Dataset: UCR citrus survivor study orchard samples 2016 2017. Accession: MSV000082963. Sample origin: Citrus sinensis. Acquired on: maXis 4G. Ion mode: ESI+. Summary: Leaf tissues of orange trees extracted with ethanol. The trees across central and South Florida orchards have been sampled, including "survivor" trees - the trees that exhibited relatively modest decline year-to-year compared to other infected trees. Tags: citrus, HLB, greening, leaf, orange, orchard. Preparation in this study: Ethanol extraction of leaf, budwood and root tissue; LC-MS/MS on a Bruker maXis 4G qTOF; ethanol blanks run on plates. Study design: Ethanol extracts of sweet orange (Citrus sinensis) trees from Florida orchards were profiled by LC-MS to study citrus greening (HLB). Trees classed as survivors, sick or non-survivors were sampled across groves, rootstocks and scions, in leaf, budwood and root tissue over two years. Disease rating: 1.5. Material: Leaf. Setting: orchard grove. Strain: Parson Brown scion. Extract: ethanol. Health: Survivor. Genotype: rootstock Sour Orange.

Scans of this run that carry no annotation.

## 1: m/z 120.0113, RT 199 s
++++, above 60% of base peak: 120.012
++, 5-25%: 96.994,92.049,78.987

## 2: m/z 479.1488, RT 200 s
++++, above 60% of base peak: 251.068
+++, 25-60%: 269.083,252.069
++, 5-25%: 460.054,459.863,439.431,433.792,425.968,405.863,399.352,398.900,243.874,235.135,171.820

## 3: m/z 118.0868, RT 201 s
++++, above 60% of base peak: 118.088
++, 5-25%: 111.970,96.999,91.049,89.059,86.033,78.984

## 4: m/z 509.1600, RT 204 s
++++, above 60% of base peak: 281.081,251.070
+++, 25-60%: 299.083,282.079
++, 5-25%: 486.580,474.870,440.826,368.880,279.110,269.079,267.113,265.087,252.073,207.006

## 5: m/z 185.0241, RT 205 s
++++, above 60% of base peak: 182.059,181.126,170.043,161.036
+++, 25-60%: 179.047,173.070,172.972,161.203,146.960,144.002,142.986,142.958,133.977,92.984

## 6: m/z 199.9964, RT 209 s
++++, above 60% of base peak: 199.996
+++, 25-60%: 176.981
++, 5-25%: 195.059,193.972,177.972,176.013,175.972,174.963,158.962,158.001,156.974,150.042,140.952,120.947

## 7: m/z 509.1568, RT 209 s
++++, above 60% of base peak: 281.079
+++, 25-60%: 299.088,282.098,251.064
++, 5-25%: 470.841,468.511,446.854,419.943,405.768,370.880,352.854,269.074,265.083,258.134

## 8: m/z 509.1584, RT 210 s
++++, above 60% of base peak: 299.090,281.078
+++, 25-60%: 446.859,269.077,252.075
++, 5-25%: 461.921,306.108,282.081,277.917,265.086,251.062,212.917,143.121,135.121

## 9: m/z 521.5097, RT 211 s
++++, above 60% of base peak: 507.502
+++, 25-60%: 498.501,265.084
++, 5-25%: 513.788,509.997,492.807,474.806,466.926,460.490,451.792,432.915,415.082,395.485,346.829

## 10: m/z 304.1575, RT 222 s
++++, above 60% of base peak: 281.073,259.098
++, 5-25%: 292.909,290.088,285.031,281.811,276.925,267.932,260.094,259.061,229.055,206.889,191.037,189.032

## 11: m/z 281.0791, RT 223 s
++++, above 60% of base peak: 281.081
++, 5-25%: 278.920,268.955,268.095,267.921,267.086,258.945,258.082,244.933,229.078,211.243,159.044,145.012
+, below 5%: 257.048

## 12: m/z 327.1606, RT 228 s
++++, above 60% of base peak: 327.163
+++, 25-60%: 239.070
++, 5-25%: 315.096,301.986,297.116,286.115,280.943,271.095,236.978,217.049,213.056,211.073,201.048,183.095

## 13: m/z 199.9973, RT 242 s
++++, above 60% of base peak: 199.998
+++, 25-60%: 194.993,176.982,176.042,176.016,158.005
++, 5-25%: 185.048,181.983,175.973,162.038,158.959,155.108,138.969,125.002

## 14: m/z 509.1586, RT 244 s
++++, above 60% of base peak: 281.081
+++, 25-60%: 299.085,265.089,251.070
++, 5-25%: 485.870,432.159,428.838,418.103,397.368,348.894,324.888,269.076,267.047,83.019

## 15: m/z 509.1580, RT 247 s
++++, above 60% of base peak: 281.080
+++, 25-60%: 299.085,251.070
++, 5-25%: 495.964,476.843,446.217,415.044,380.863,367.867,357.862,313.875,300.091,282.084,269.085

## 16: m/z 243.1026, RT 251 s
++++, above 60% of base peak: 243.105
+++, 25-60%: 189.056,187.042
++, 5-25%: 233.223,201.119,201.057,197.058,185.063,176.040,173.051,159.047,133.963,131.050,119.087

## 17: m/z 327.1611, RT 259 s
++++, above 60% of base peak: 327.162
+++, 25-60%: 271.098
++, 5-25%: 307.119,302.056,293.079,286.111,285.110,265.080,263.903,255.073,241.049,240.869,239.058,145.973

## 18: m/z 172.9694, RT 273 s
++++, above 60% of base peak: 150.015
++, 5-25%: 162.992,161.993,161.033,159.049,158.001,149.022,144.980,132.010

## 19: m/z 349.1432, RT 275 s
++++, above 60% of base peak: 349.145
++, 5-25%: 332.389,326.886,320.914,320.891,318.904,309.940,306.893,286.930,286.887,268.929,260.910,245.082,88.078

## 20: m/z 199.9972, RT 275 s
++++, above 60% of base peak: 199.998
+++, 25-60%: 176.978,176.013,158.975,158.001
++, 5-25%: 197.059,194.990,194.056,193.967,176.037,175.974,170.969,141.960,114.971

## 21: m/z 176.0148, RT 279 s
++++, above 60% of base peak: 172.969,170.043,150.020,132.037
+++, 25-60%: 156.962

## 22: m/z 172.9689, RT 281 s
++++, above 60% of base peak: 150.014
++, 5-25%: 170.960,170.042,163.957,149.017,148.019,132.007,131.988,131.922,122.023,109.102,106.999,104.029

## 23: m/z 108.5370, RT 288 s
++++, above 60% of base peak: 96.010
+++, 25-60%: 107.028,90.902,87.007
++, 5-25%: 98.013,86.007

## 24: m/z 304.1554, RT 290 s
++++, above 60% of base peak: 259.098
+++, 25-60%: 290.078
++, 5-25%: 285.198,274.942,272.934,251.970,248.167,246.101,243.105,242.912,237.002,205.053,175.029,96.078

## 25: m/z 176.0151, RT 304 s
++++, above 60% of base peak: 173.559,145.027,144.562
+++, 25-60%: 159.118,144.488

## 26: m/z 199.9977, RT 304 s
++++, above 60% of base peak: 199.996
+++, 25-60%: 176.980,176.016,175.978,158.003
++, 5-25%: 185.958,185.048,178.059,177.044,176.036,163.076,158.966,153.044,139.963

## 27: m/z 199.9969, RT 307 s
++++, above 60% of base peak: 199.996
+++, 25-60%: 194.992,176.984,158.973,158.001,157.967
++, 5-25%: 180.949,177.044,177.014,176.050,175.969,165.104,159.035,125.006

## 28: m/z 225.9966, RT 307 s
++++, above 60% of base peak: 213.057,184.970,175.038
+++, 25-60%: 211.078,202.006,201.058,186.135,176.980,156.978,155.085,147.044,131.052,131.031,130.084

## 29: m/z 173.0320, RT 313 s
++++, above 60% of base peak: 150.014
+++, 25-60%: 132.004
++, 5-25%: 170.065,170.030,161.037,150.189,149.985,149.938,149.017,143.028,138.950,133.009,122.024,108.986

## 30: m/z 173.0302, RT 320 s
++++, above 60% of base peak: 150.014
+++, 25-60%: 132.002
++, 5-25%: 170.040,149.940,148.018,143.997,142.983,135.943,122.019,99.081,84.962

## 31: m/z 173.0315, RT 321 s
++++, above 60% of base peak: 150.014
++, 5-25%: 170.041,161.035,153.962,142.985,142.943,133.980,132.002,131.930,84.962

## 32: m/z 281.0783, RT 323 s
++++, above 60% of base peak: 276.921,272.089,268.900,260.905,260.194,259.930,241.905,233.046,232.942,215.927,134.980
+++, 25-60%: 258.007,252.920,219.054

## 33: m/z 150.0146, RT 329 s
++++, above 60% of base peak: 150.015
++, 5-25%: 146.025,140.037,138.087,136.998,134.061,132.005,128.020,121.103,117.000,106.065

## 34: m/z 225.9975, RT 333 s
++++, above 60% of base peak: 184.971
+++, 25-60%: 213.054,186.969,175.041
++, 5-25%: 215.046,207.988,202.017,201.089,201.066,186.057,181.019,174.996,159.046,158.076

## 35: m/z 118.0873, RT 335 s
++++, above 60% of base peak: 118.088
++, 5-25%: 115.545,77.695

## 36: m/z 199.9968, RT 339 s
++++, above 60% of base peak: 176.982
+++, 25-60%: 199.999,195.049,194.051,158.008
++, 5-25%: 194.997,177.048,176.042,175.973,158.996,140.065,134.989,124.999,106.993

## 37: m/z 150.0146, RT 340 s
++++, above 60% of base peak: 150.014
++, 5-25%: 146.999,142.991,139.981,133.063,132.017,128.016,127.010,122.022,121.027,105.029,100.025,95.088,89.064

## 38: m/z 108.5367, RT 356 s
++++, above 60% of base peak: 96.008
+++, 25-60%: 105.017,87.005

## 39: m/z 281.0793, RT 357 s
++++, above 60% of base peak: 270.924,257.042,250.890
+++, 25-60%: 269.922,265.107,262.915,259.925,233.879,230.088,193.949,165.052,99.989,97.099,93.070

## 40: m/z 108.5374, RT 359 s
++++, above 60% of base peak: 96.009,87.005
++, 5-25%: 82.998,77.000

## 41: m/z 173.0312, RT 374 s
++++, above 60% of base peak: 150.015
++, 5-25%: 170.036,161.044,156.961,156.057,152.030,151.929,132.005,122.020

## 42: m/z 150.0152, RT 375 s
++++, above 60% of base peak: 150.015
++, 5-25%: 148.022,146.028,134.997,122.022,117.017,99.002

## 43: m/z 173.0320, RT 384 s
++++, above 60% of base peak: 150.016
+++, 25-60%: 170.041
++, 5-25%: 168.019,161.036,160.046,156.963,153.047,148.017,132.887,131.998,131.928,122.018,104.009,88.015

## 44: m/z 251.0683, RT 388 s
++++, above 60% of base peak: 251.070
++, 5-25%: 248.006,243.075,239.927,237.005,230.986,230.926,229.997,229.094,181.090,149.090,127.126,119.089
+, below 5%: 137.963

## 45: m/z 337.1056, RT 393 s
++++, above 60% of base peak: 337.104
++, 5-25%: 328.929,325.010,312.936,310.916,310.881,308.907,306.907,298.892,294.897,294.839,103.078,89.062,80.942

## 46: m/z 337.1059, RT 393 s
++++, above 60% of base peak: 337.105
++, 5-25%: 330.918,323.902,312.945,312.094,310.998,308.907,298.924,294.902,292.898,254.874,232.930,229.082,214.925

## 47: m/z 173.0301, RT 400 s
++++, above 60% of base peak: 150.016
++, 5-25%: 149.939,141.069,131.907,99.005

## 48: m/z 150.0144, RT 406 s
++++, above 60% of base peak: 150.016
++, 5-25%: 128.016,122.021,108.987,77.041

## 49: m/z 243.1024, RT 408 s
++++, above 60% of base peak: 243.104
+++, 25-60%: 189.056
++, 5-25%: 229.089,228.082,213.058,203.071,202.160,177.060,175.037,173.060,169.071,165.070,159.044,131.051

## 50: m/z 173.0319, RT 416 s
++++, above 60% of base peak: 150.015
+++, 25-60%: 170.041
++, 5-25%: 168.022,156.966,153.984,132.004,131.929,124.022,122.016,98.854,90.976,85.065

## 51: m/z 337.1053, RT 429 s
++++, above 60% of base peak: 337.110
+++, 25-60%: 315.115
++, 5-25%: 334.091,330.922,312.925,308.915,299.905,296.056,277.941,274.194,265.131,234.855,220.935,213.072

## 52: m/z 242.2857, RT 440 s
++++, above 60% of base peak: 242.287,189.058
++, 5-25%: 230.927,227.958,203.072,201.057,201.038,195.915,176.040,164.059,156.958,132.054,131.048,85.103

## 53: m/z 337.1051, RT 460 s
++++, above 60% of base peak: 337.107
++, 5-25%: 312.921,312.117,311.765,294.905,294.000,286.889,278.904,261.879,258.921,230.940,200.927,198.930,140.070

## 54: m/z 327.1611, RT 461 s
++++, above 60% of base peak: 327.164
+++, 25-60%: 297.114,271.093
++, 5-25%: 294.808,285.114,275.933,253.086,241.052,239.067,229.048,225.068,206.932,185.068,143.085

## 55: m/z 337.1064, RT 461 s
++++, above 60% of base peak: 337.104
++, 5-25%: 318.829,313.932,313.897,308.919,308.885,308.808,307.951,295.089,281.079,272.883,239.873,230.922,210.935

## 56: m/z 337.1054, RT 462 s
++++, above 60% of base peak: 337.106
++, 5-25%: 335.202,330.922,328.369,316.106,312.936,311.870,299.233,298.883,250.941,240.903,229.088,176.036,101.070

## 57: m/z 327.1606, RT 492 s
++++, above 60% of base peak: 327.163
+++, 25-60%: 297.113,271.100
++, 5-25%: 306.893,301.942,263.908,253.085,246.901,241.052,240.076,211.081,207.889,149.016,101.073

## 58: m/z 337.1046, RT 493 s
++++, above 60% of base peak: 337.107
++, 5-25%: 329.887,312.934,308.962,308.900,288.885,276.913,274.937,267.077,243.027,221.038,214.821,212.915,193.059

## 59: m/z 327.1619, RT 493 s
++++, above 60% of base peak: 327.162
+++, 25-60%: 297.113,285.110
++, 5-25%: 318.259,301.899,285.055,271.107,259.116,259.057,255.064,254.028,242.924,239.068,225.025

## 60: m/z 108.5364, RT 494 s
++++, above 60% of base peak: 98.513
+++, 25-60%: 97.515,96.010
++, 5-25%: 88.008
+, below 5%: 87.621

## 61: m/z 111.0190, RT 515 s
++++, above 60% of base peak: 106.017,97.010,88.024,87.006
+++, 25-60%: 107.014,99.999,99.016,97.028,87.994,78.001
++, 5-25%: 108.872,98.007

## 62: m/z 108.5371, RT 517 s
++++, above 60% of base peak: 98.513
+++, 25-60%: 96.011
++, 5-25%: 97.513,86.507

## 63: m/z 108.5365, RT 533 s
++++, above 60% of base peak: 87.003
+++, 25-60%: 107.018,104.034,98.014,97.031

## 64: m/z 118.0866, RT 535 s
++++, above 60% of base peak: 118.088
++, 5-25%: 96.994

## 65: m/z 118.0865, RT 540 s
++++, above 60% of base peak: 118.087
++, 5-25%: 94.945

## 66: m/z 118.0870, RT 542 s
++++, above 60% of base peak: 118.086
++, 5-25%: 118.047,117.979,116.974

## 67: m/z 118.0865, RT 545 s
++++, above 60% of base peak: 118.087
++, 5-25%: 100.042

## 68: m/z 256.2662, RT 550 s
++++, above 60% of base peak: 234.939,229.052
+++, 25-60%: 252.943,213.045,204.971,200.914,189.056,160.050
++, 5-25%: 252.787,238.175,213.931,210.933,169.934,118.040

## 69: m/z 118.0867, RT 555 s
++++, above 60% of base peak: 118.086
++, 5-25%: 118.125,118.065,118.039,117.983,117.958

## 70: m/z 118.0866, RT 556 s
++++, above 60% of base peak: 118.087
++, 5-25%: 76.932

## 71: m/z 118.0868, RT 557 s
++++, above 60% of base peak: 118.087
++, 5-25%: 96.992

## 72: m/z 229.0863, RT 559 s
++++, above 60% of base peak: 229.089
++, 5-25%: 214.059,213.057,175.038
+, below 5%: 207.060,201.089,187.040,186.063,185.058,173.099,164.914,158.072,148.098,131.054

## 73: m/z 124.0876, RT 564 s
++++, above 60% of base peak: 124.088
++, 5-25%: 124.036,123.091
+, below 5%: 123.066

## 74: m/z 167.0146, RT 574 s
++++, above 60% of base peak: 84.960
+++, 25-60%: 162.010,143.998,125.992
++, 5-25%: 161.972,150.069,145.002,133.969,132.991,125.074,124.085,102.972

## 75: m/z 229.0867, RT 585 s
++++, above 60% of base peak: 229.089
++, 5-25%: 214.062,213.054,201.082,175.042
+, below 5%: 211.072,200.979,190.060,187.038,186.961,149.038,146.074,131.054,121.977

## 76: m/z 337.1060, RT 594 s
++++, above 60% of base peak: 337.107
++, 5-25%: 334.982,330.956,319.905,310.851,308.139,291.266,285.051,254.867,248.175,243.055,197.050,185.042,138.056

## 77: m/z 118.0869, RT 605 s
++++, above 60% of base peak: 118.086
++, 5-25%: 113.936

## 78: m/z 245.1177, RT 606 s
++++, above 60% of base peak: 245.119
++, 5-25%: 242.058,224.273,221.150,221.127,219.079,210.928,210.083,206.133,190.060,186.133,174.065,139.120,131.053

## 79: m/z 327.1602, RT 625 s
++++, above 60% of base peak: 327.163
+++, 25-60%: 271.102
++, 5-25%: 316.196,311.135,306.921,292.892,285.859,285.106,284.297,263.907,261.895,210.073,203.040,155.096

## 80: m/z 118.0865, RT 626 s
++++, above 60% of base peak: 118.088
++, 5-25%: 94.948,76.932
+, below 5%: 104.926

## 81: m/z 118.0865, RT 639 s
++++, above 60% of base peak: 118.087
++, 5-25%: 118.055,117.963,116.970

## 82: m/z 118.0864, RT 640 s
++++, above 60% of base peak: 118.086
+, below 5%: 76.931

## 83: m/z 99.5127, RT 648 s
++++, above 60% of base peak: 88.003
+++, 25-60%: 97.011,96.021
++, 5-25%: 98.009,92.971

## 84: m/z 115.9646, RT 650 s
++++, above 60% of base peak: 115.964
++, 5-25%: 74.930

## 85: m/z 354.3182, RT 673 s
++++, above 60% of base peak: 331.304
+++, 25-60%: 332.303
++, 5-25%: 349.308,313.291,288.894,282.830,229.045,220.938,159.122,147.082,131.090,118.084,108.055,85.103

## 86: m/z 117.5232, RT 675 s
++++, above 60% of base peak: 108.961,105.019,76.935

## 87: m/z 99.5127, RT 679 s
++++, above 60% of base peak: 99.513,97.010
+++, 25-60%: 88.004
++, 5-25%: 98.009

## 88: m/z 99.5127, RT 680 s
++++, above 60% of base peak: 99.513,88.004
+++, 25-60%: 97.011

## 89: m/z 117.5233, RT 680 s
++++, above 60% of base peak: 104.939,76.935

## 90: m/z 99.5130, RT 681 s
++++, above 60% of base peak: 97.010
+++, 25-60%: 96.983,96.010,88.005

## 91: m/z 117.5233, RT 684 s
++++, above 60% of base peak: 107.018,76.932
+++, 25-60%: 112.950,105.019,104.969
